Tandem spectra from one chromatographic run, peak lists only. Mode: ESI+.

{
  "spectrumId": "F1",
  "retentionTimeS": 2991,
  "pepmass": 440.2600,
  "mzs": [161.071,175.087,176.071,177.066,187.050,201.066,218.092,219.077,222.185,391.201,394.249,408.230,412.260,422.245,440.254],
  "intensities": [4,87,4,50,9,40,10,35,2,2,2,7,5,13,100]
}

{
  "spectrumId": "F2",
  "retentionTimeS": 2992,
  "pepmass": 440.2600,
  "mzs": [161.071,175.087,176.071,177.066,187.050,201.066,218.093,219.077,222.187,391.200,394.250,408.228,412.259,422.247,440.255],
  "intensities": [4,82,2,46,12,38,7,37,2,2,4,6,4,12,100]
}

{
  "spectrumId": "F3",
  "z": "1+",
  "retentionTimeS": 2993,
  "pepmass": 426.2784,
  "mzs": [161.071,175.087,177.066,189.066,206.191,232.206,234.185,248.201,302.212,303.206,318.206,366.253,376.238,380.270,394.249,408.265,409.249,426.275],
  "intensities": [4,22,15,2,4,15,6,3,3,3,7,3,6,6,29,23,9,100]
}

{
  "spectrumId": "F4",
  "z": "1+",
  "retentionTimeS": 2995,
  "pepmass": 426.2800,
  "mzs": [161.071,162.066,175.087,177.066,189.066,206.191,232.206,234.185,302.213,303.208,318.206,366.253,376.239,380.270,394.249,408.265,409.249,426.275],
  "intensities": [4,2,22,17,2,5,15,6,2,3,6,3,5,6,31,25,9,100]
}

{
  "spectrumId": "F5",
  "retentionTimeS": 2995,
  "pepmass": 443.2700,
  "mzs": [135.056,161.070,175.087,176.091,177.066,178.070,187.050,193.061,201.066,205.062,219.076,220.080,237.087,248.201,249.204,393.235,411.232,425.245],
  "intensities": [3,13,12,3,92,27,56,3,100,4,14,3,15,3,4,10,7,22]
}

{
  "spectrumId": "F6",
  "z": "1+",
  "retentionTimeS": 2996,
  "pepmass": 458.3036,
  "mzs": [72.955,75.965,97.950,177.066,217.876,232.207,343.903,350.232,355.752,408.267,426.274,440.293,458.301],
  "intensities": [6,7,6,16,8,11,7,100,7,51,36,9,32]
}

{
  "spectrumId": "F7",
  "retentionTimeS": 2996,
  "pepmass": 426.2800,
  "mzs": [101.060,161.071,162.067,175.087,177.066,206.190,232.206,234.185,248.201,303.206,318.207,366.255,376.239,380.270,394.249,408.265,409.249,426.276],
  "intensities": [3,4,3,24,19,5,16,7,3,3,5,3,8,8,34,26,9,100]
}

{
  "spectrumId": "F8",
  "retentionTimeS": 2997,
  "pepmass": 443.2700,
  "mzs": [135.055,161.071,163.052,175.086,176.089,177.066,178.070,187.050,201.066,219.077,220.080,237.087,248.203,249.206,393.236,393.756,411.236,425.247],
  "intensities": [4,11,3,14,4,86,26,54,100,16,3,12,2,4,10,2,2,21]
}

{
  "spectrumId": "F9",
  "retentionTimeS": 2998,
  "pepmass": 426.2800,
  "mzs": [101.060,161.071,162.066,175.087,177.066,206.190,232.206,234.185,302.212,303.206,318.206,366.253,376.238,380.270,394.249,408.265,409.248,426.276],
  "intensities": [3,3,4,22,19,5,13,7,3,3,5,3,8,6,35,27,11,100]
}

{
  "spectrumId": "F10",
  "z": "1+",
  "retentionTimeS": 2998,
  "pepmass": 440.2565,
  "mzs": [161.072,175.087,176.071,177.066,187.050,201.066,218.093,219.076,222.186,250.180,394.249,408.226,412.258,422.245,423.228,440.255],
  "intensities": [3,69,2,35,8,29,6,27,3,3,2,4,5,8,2,100]
}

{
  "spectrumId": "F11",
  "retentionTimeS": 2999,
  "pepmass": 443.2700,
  "mzs": [135.055,161.071,175.086,177.066,178.070,187.050,193.061,194.066,201.066,205.061,219.076,220.081,237.088,249.205,393.235,411.234,413.976,425.244],
  "intensities": [3,11,15,86,21,62,3,2,100,4,18,4,14,2,8,7,2,24]
}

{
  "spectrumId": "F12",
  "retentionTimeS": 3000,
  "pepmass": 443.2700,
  "mzs": [161.071,175.087,177.066,178.070,187.050,201.066,205.062,219.078,237.087,248.202,249.204,393.239,411.233,425.245],
  "intensities": [15,17,81,20,60,100,3,9,13,2,3,4,3,24]
}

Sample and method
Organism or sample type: Streptomyces coelicolor
Instrument: Diones UltiMate 3000
Preparation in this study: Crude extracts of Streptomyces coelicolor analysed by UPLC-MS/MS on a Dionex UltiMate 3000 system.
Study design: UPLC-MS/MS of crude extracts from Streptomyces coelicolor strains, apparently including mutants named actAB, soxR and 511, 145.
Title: Streptomyces data August 2019
Accession: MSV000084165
